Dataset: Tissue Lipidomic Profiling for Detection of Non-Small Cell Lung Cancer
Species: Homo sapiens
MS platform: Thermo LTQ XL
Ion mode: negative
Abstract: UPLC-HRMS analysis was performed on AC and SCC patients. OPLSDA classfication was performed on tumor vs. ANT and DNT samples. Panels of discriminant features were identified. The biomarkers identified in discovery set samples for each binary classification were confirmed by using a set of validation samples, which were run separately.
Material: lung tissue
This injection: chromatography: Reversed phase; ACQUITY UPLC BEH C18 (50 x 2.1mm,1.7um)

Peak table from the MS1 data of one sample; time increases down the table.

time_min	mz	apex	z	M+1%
6.47	196.9096	7.0e4	-	-
6.47	726.5121	6.9e4	-	-
6.47	149.0232	6.4e4	-	-
6.47	224.0572	5.8e4	-	-
6.47	147.0553	5.4e4	-	-
6.47	132.0289	4.9e4	-	-
6.47	240.9265	4.6e4	-	-
6.49	735.5179	2.0e5	1	54
6.49	219.0414	1.6e5	-	-
6.49	156.0303	8.1e4	-	-
6.49	211.0618	8.1e4	-	-
6.49	1144.6798	7.2e4	-	-
6.49	208.0622	7.0e4	-	-
6.49	249.9781	5.8e4	-	-
6.49	214.0617	5.3e4	-	-
6.49	104.0240	5.0e4	-	-
6.51	896.5642	1.4e5	-	-
6.51	212.0458	8.6e4	-	-
6.51	183.0750	8.4e4	-	-
6.51	786.5666	8.3e4	-	-
6.51	820.5532	8.3e4	-	-
6.51	818.5470	8.0e4	-	-
6.51	217.0155	7.2e4	-	-
6.51	872.6010	7.0e4	-	-
6.51	210.0413	5.4e4	-	-
6.54	787.5508	4.1e5	1	47
6.54	768.5552	2.3e5	1	38
6.54	223.0620	1.3e5	-	-
6.54	813.5543	1.3e5	-	-
6.54	166.0400	1.0e5	-	-
6.54	202.0250	7.6e4	-	-
6.54	205.0514	7.4e4	-	-
6.54	280.0926	6.2e4	-	-
6.54	648.9143	5.2e4	-	-
6.57	217.0478	3.9e5	-	-
6.57	219.0452	1.4e5	-	-
6.57	752.5903	1.2e5	-	-
6.57	134.8638	1.2e5	-	-
6.57	708.4974	1.2e5	-	-
6.57	163.0138	8.3e4	-	-
6.57	225.0414	8.2e4	-	-
6.57	166.0135	5.2e4	-	-
6.57	220.0621	5.1e4	-	-
6.59	222.0415	1.1e5	-	-
6.59	172.0142	5.9e4	-	-
6.59	131.0701	5.4e4	-	-
6.61	897.5694	1.3e5	-	-
6.61	689.5603	1.0e5	-	-
6.61	113.0230	7.2e4	-	-
6.61	232.9879	6.7e4	-	-
6.61	221.6402	6.7e4	-	-
6.61	148.0140	5.6e4	-	-
6.63	734.5347	1.7e5	-	-
6.63	221.3893	1.2e5	-	-
6.63	690.4997	8.8e4	-	-
6.63	189.0297	6.8e4	-	-
6.65	141.0195	4.9e5	-	-
6.65	735.5045	1.7e5	-	-
6.65	129.0544	8.1e4	-	-
6.65	116.0339	7.5e4	-	-
6.65	806.4972	6.5e4	-	-
6.67	862.5972	4.6e5	1	53
6.67	885.4767	1.6e5	1	71
6.67	1063.6208	1.5e5	-	-
6.67	244.0671	1.0e5	-	-
6.67	120.0554	9.5e4	-	-
6.67	208.0257	8.7e4	-	-
6.67	180.3770	7.7e4	-	-
6.69	233.0464	7.9e4	-	-
6.71	689.4969	2.3e5	-	-
6.71	558.4662	1.0e5	1	59
6.71	130.0497	8.0e4	-	-
6.73	585.4854	1.8e5	-	-
6.73	937.5838	8.9e4	-	-
6.73	139.0136	6.3e4	-	-
6.76	790.5370	3.5e5	-	-
6.76	636.4826	1.9e5	1	45
6.76	908.6312	8.2e4	-	-
6.76	325.1844	7.4e4	-	-
6.79	186.8810	1.3e5	-	-
6.79	362.7145	9.4e4	-	-
6.79	195.0304	7.7e4	-	-
6.79	839.5553	6.8e4	-	-
6.79	205.0513	6.4e4	-	-
6.79	269.2122	5.9e4	-	-
6.81	169.0146	1.0e5	-	-
6.81	117.0191	7.4e4	-	-
6.81	126.0183	7.0e4	-	-
6.81	255.2326	6.4e4	-	-
6.81	101.0230	5.9e4	-	-
6.83	791.5413	1.8e5	-	-
6.83	696.4976	1.2e5	1	56
6.83	921.5347	1.1e5	-	-
6.83	207.0671	7.6e4	-	-
6.83	187.1320	6.7e4	-	-
6.83	208.0618	6.4e4	-	-
6.83	192.0305	6.3e4	-	-
6.83	152.0341	5.3e4	-	-
6.85	688.5468	1.1e5	-	-
6.85	847.4432	1.0e5	-	-
